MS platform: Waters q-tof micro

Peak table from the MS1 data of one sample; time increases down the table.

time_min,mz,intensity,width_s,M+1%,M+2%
6.87,859.726,1.6e3,2,-,-
6.87,646.648,2.5e3,1,54,-
6.87,708.517,1.9e3,2,-,-
6.87,664.663,1.4e3,2,-,-
6.88,724.645,1.8e3,3,-,-
6.88,790.576,1.7e3,3,-,-
6.88,760.584,1.6e3,12,-,-
6.88,750.661,1.6e3,4,66,-
6.88,724.638,1.4e3,3,-,-
6.89,809.604,1.7e3,3,-,-
6.89,832.712,4.3e3,3,-,-
6.89,793.628,1.7e3,2,33,-
6.90,920.311,8.0e3,3,-,-
6.90,921.312,7.8e3,2,83,44
6.90,690.613,5.3e3,3,46,25
6.90,710.712,4.9e3,3,60,-
6.90,1003.792,1.6e3,2,-,-
6.90,903.662,1.0e4,3,67,34
6.90,788.672,4.2e3,6,69,-
6.90,924.742,1.8e3,3,-,-
6.90,696.693,1.6e3,3,-,-
6.92,1002.784,3.0e3,4,-,-
6.92,722.502,1.6e3,3,-,-
6.92,976.772,8.3e3,2,-,-
6.92,887.690,6.4e3,2,56,20
6.92,901.644,2.9e3,2,80,-
6.92,886.667,2.2e3,2,-,-
6.93,722.720,1.6e3,1,-,-
6.93,977.775,4.4e3,3,-,-
6.93,885.671,2.4e3,4,-,-
6.94,721.505,3.3e3,8,-,-
6.94,1028.807,2.8e3,3,64,-
6.94,949.765,1.3e3,2,-,-
6.94,1055.832,2.2e3,2,-,-
6.94,904.684,1.5e3,1,-,-
6.94,903.745,1.4e3,2,-,-
6.95,722.702,4.2e3,2,-,-
6.95,948.737,2.6e3,3,64,-
6.95,664.660,6.9e3,2,55,15
6.95,1054.819,4.0e3,3,70,-
6.95,700.633,2.2e3,1,-,-
6.95,722.515,1.7e3,2,-,-
6.95,705.618,1.4e3,2,-,-
6.95,702.616,6.3e3,3,-,-
6.95,819.639,1.7e3,3,-,-
6.95,929.758,1.6e3,3,-,-
6.95,743.595,1.6e3,3,-,-
6.96,646.649,1.1e4,2,52,13
6.96,953.776,5.3e3,5,39,-
6.96,835.621,3.2e3,3,52,-
6.96,923.721,1.9e3,2,-,-
6.96,814.691,3.3e3,3,66,-
6.96,708.519,2.4e3,2,-,-
6.96,954.773,1.8e3,2,-,-
6.96,727.614,1.5e3,3,-,-
6.96,855.710,1.4e3,2,-,-
6.96,701.605,2.3e3,3,-,-
6.96,696.649,1.6e3,3,56,-
6.97,952.772,9.3e3,5,-,-
6.97,717.576,1.9e3,2,51,-
6.97,708.505,2.0e3,4,-,-
6.98,871.734,1.9e3,1,-,-
6.98,978.788,1.2e4,4,73,-
6.98,809.603,3.0e3,3,-,-
6.98,950.757,5.4e3,3,58,-
6.98,1006.801,2.6e3,1,-,-
6.99,793.631,2.6e3,2,56,-
6.99,980.808,1.5e3,3,-,-
6.99,1080.836,2.6e3,2,69,-
6.99,793.644,1.8e3,2,-,-
7.00,923.733,3.2e3,3,-,-
7.00,810.602,1.8e3,2,-,-
7.00,990.706,1.5e3,3,-,-
7.00,725.655,1.3e3,3,-,-
7.00,367.336,3.1e3,3,28,-
7.00,896.709,6.9e3,2,50,19
7.01,922.726,5.0e3,3,-,-
7.01,1026.784,1.8e3,3,72,-
7.02,708.510,2.6e3,13,-,-
7.02,1052.798,1.9e3,2,60,-
7.02,790.559,1.7e3,2,-,-
7.02,698.624,2.0e3,1,-,-
7.03,712.656,2.6e3,1,-,-
7.03,744.611,2.3e3,2,-,-
7.04,770.634,5.2e3,5,-,-
7.04,790.564,1.7e3,3,-,-
7.05,636.665,2.2e3,3,57,-
7.05,745.625,1.8e3,1,-,-
7.05,848.694,1.7e3,2,67,-
7.05,850.717,1.6e3,2,-,-
7.05,785.605,1.2e4,5,55,29
7.05,769.632,8.3e3,5,-,-
7.05,906.846,3.4e3,2,62,-
7.05,805.705,3.9e3,5,-,-
7.05,1006.800,1.8e3,2,-,-
7.06,795.638,1.3e3,1,-,-
7.06,779.685,5.6e3,3,54,24
7.06,792.702,3.6e3,3,35,26
7.06,600.567,2.0e3,3,39,-
7.06,717.599,4.6e3,4,46,-
7.06,578.586,3.2e3,3,-,-
7.06,806.706,2.6e3,3,30,-
7.07,712.645,9.5e3,3,53,11
7.07,1056.836,7.1e3,3,-,-
7.07,733.574,5.5e3,4,56,23
7.07,790.689,3.4e3,4,-,-
7.07,753.668,1.6e3,4,57,-
7.08,811.619,3.3e3,4,-,-
7.08,791.692,2.8e3,4,-,-
7.09,1057.842,4.9e3,3,41,-
7.09,856.662,3.9e3,1,-,-
7.09,967.820,3.3e3,4,-,-
7.09,942.787,1.8e3,3,-,-
7.10,792.709,2.3e3,2,-,-
7.10,858.692,3.4e3,3,77,22
7.10,968.785,1.4e3,2,98,-
7.11,855.664,1.1e4,3,72,-
7.11,914.757,4.9e3,6,62,-
7.11,878.735,3.6e3,3,69,-
7.11,891.735,2.8e3,1,-,-
7.11,877.707,1.9e3,2,-,-
7.11,942.764,1.5e3,3,-,-
7.12,833.682,5.0e3,3,59,23
7.12,941.786,4.2e3,3,-,-
7.12,1080.831,1.4e3,3,-,-
7.12,857.670,2.4e3,3,-,-
7.12,786.613,2.4e3,2,-,-
7.12,966.780,1.4e3,2,-,-
7.13,1028.806,5.5e3,2,67,-
7.13,940.770,4.3e3,2,-,-
7.13,966.794,1.9e3,4,96,73
7.13,887.693,1.4e3,3,-,-
7.13,952.771,1.7e3,2,57,31
7.13,722.510,1.6e3,12,-,-
7.13,736.730,5.9e3,2,-,-
7.14,716.633,6.2e3,3,55,23
7.14,737.731,3.0e3,2,25,-
7.14,760.586,2.1e3,1,-,-
7.15,1018.820,1.6e3,3,-,-
7.15,897.694,1.3e3,4,-,-
7.15,790.693,3.8e3,5,56,-
7.15,845.661,1.8e3,2,-,-
7.15,871.676,1.7e3,3,-,-
7.16,1082.853,1.7e3,4,69,-
7.16,992.798,1.6e3,1,-,-
7.16,301.141,1.6e3,2,-,-
7.17,795.648,2.2e3,1,62,-
7.17,994.330,6.2e3,2,92,82
7.17,840.710,2.5e3,2,50,-
7.17,888.744,3.6e3,3,52,-
7.17,837.634,1.6e3,8,-,-
7.18,897.710,1.6e3,3,-,-
7.18,886.767,2.8e3,2,-,-
7.18,919.766,2.1e3,1,-,-
7.18,966.783,1.6e3,2,-,-
7.19,547.472,5.8e3,3,44,-
7.19,939.693,1.7e3,2,-,-
7.19,576.507,3.3e3,4,-,-
7.19,913.670,1.6e3,6,86,-
7.19,1002.790,1.3e3,3,-,-
7.19,978.790,1.9e3,3,-,-
7.19,573.486,1.3e3,2,-,-
7.20,892.740,2.7e3,4,-,-
7.20,790.561,2.5e3,9,-,-
7.20,631.470,1.7e3,4,45,-
7.20,263.127,1.5e3,3,-,-
7.21,781.609,1.7e3,1,-,-
7.21,893.744,1.7e3,4,-,-
7.21,535.379,1.7e3,2,55,-
7.21,671.501,1.6e3,2,41,-
7.22,575.503,7.1e3,5,-,-
7.22,237.113,3.4e3,3,16,-
7.22,904.650,3.3e3,2,-,-
7.22,918.757,2.7e3,7,65,37
7.22,601.518,1.7e3,5,45,-
7.22,713.551,1.7e3,2,37,-
7.22,936.779,1.7e3,2,-,-
7.22,817.709,2.9e3,4,-,-
7.22,149.133,2.6e3,4,-,-
7.22,177.166,2.5e3,2,-,-
7.22,884.741,2.2e3,2,-,-
7.22,217.195,1.8e3,3,-,-
7.22,441.300,1.4e3,3,-,-
7.22,752.677,3.5e3,3,50,-
7.22,821.662,2.2e3,3,-,-
7.22,577.429,1.5e3,1,-,-
7.23,163.148,2.1e3,3,-,-
7.23,135.118,1.8e3,4,-,-
7.23,757.634,1.5e3,3,53,-
7.23,1030.821,4.7e3,4,57,-
7.23,731.616,2.0e3,3,52,-
7.23,816.710,4.5e3,4,-,-
7.23,726.658,4.1e3,3,62,21
7.23,778.689,2.6e3,6,75,-
7.23,109.102,1.8e3,4,-,-
7.24,663.454,7.3e3,14,55,-
7.24,994.783,2.0e3,3,85,-
7.24,203.180,2.0e3,4,-,-
7.24,177.164,1.5e3,2,-,-
7.24,369.350,4.0e3,5,20,-
